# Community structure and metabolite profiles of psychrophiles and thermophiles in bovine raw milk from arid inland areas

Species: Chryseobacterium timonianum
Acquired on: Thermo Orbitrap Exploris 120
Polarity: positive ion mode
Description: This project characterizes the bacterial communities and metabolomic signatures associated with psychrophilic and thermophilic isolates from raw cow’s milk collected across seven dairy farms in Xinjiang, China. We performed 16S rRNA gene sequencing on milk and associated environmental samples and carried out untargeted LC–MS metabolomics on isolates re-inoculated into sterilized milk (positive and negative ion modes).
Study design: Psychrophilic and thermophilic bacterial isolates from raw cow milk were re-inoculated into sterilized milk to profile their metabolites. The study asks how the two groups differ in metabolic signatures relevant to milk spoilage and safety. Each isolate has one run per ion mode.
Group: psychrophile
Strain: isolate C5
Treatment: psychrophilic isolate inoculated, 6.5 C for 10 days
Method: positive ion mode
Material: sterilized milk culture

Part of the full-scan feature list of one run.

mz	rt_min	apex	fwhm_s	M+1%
769.061	6.95	2.0e5	18	-
561.380	6.95	2.0e5	5	-
723.511	6.95	1.8e5	2	-
714.574	6.95	1.8e5	7	-
474.326	6.95	1.7e5	3	-
621.712	6.95	1.3e5	3	-
412.367	6.95	1.2e5	2	-
678.482	6.95	4.2e5	3	46
130.534	6.95	2.6e5	22	-
455.244	6.95	2.2e5	3	-
687.501	6.95	2.0e5	3	-
793.551	6.95	1.8e5	7	-
972.449	6.95	1.7e5	3	-
385.334	6.95	1.7e5	4	-
594.684	6.95	1.6e5	3	-
670.634	6.95	1.4e5	3	-
584.474	6.95	1.4e5	5	-
583.896	6.95	1.4e5	3	-
286.311	6.95	1.2e5	2	-
100.510	6.96	3.6e5	13	-
480.515	6.96	1.5e5	3	-
545.841	6.96	3.0e5	11	-
195.123	6.96	2.4e5	8	-
230.141	6.96	1.9e5	12	-
810.602	6.96	1.7e5	2	-
683.639	6.96	1.6e5	3	-
399.309	6.96	1.5e5	2	-
469.315	6.96	1.4e5	11	-
314.333	6.97	4.0e5	8	-
396.457	6.97	3.1e5	9	-
639.410	6.97	3.0e5	3	-
864.416	6.97	2.4e5	2	-
556.157	6.97	2.3e5	2	-
158.154	6.97	1.7e5	8	-
608.450	6.97	1.4e5	3	-
884.547	6.97	1.4e5	5	-
154.987	6.97	1.2e5	3	-
552.508	6.97	3.3e5	55	-
781.764	6.97	3.0e5	9	-
632.941	6.97	2.4e5	2	-
377.326	6.97	2.3e5	4	-
711.523	6.97	2.1e5	9	-
421.734	6.97	1.8e5	3	-
904.696	6.97	1.7e5	5	-
213.114	6.97	1.6e5	3	-
613.095	6.97	1.4e5	5	-
543.312	6.98	3.3e5	5	-
974.776	6.98	3.0e5	5	81
847.220	6.98	3.0e5	5	-
760.223	6.98	2.2e5	12	-
746.545	6.98	2.2e5	5	-
719.539	6.98	2.1e5	31	-
908.540	6.98	2.1e5	9	-
656.942	6.98	1.8e5	6	-
853.203	6.98	1.8e5	3	-
409.384	6.98	1.5e5	4	-
186.982	6.98	1.4e5	3	-
124.093	6.98	1.4e5	2	-
725.386	6.98	1.4e5	3	-
847.018	6.98	3.4e5	7	-
595.383	6.98	2.9e5	5	-
212.067	6.98	2.4e5	1	-
862.234	6.98	2.0e5	3	-
562.327	6.98	1.4e5	3	-
764.611	6.98	1.4e5	5	-
262.217	6.99	2.9e5	3	-
155.107	6.99	2.8e5	2	-
749.525	6.99	2.4e5	5	-
771.540	6.99	2.2e5	9	-
282.146	6.99	1.7e5	1	-
415.304	6.99	1.4e5	2	-
109.101	6.99	2.5e5	3	-
153.091	6.99	2.0e5	3	-
863.424	6.99	1.9e5	4	-
103.956	6.99	1.9e5	24	-
900.541	6.99	1.8e5	14	-
561.113	7.00	4.4e5	3	41
879.519	7.00	1.7e5	4	-
551.356	7.00	4.5e5	3	-
521.119	7.00	3.6e5	3	54
556.927	7.00	3.3e5	12	-
576.508	7.00	2.7e5	62	-
603.404	7.00	2.3e5	3	-
541.123	7.00	2.2e5	22	-
598.449	7.00	2.1e5	2	-
661.459	7.00	2.0e5	3	-
423.364	7.00	1.8e5	3	-
441.375	7.00	1.8e5	2	-
746.602	7.00	1.7e5	2	-
137.988	7.00	1.5e5	3	-
782.647	7.00	1.4e5	3	-
298.275	7.01	3.8e5	3	-
689.160	7.01	2.4e5	5	-
781.965	7.01	2.3e5	3	-
486.357	7.01	1.9e5	3	-
997.773	7.01	1.8e5	7	-
474.326	7.01	1.7e5	3	-
761.590	7.01	2.3e5	22	-
484.474	7.01	2.0e5	2	-
846.817	7.01	2.0e5	3	-
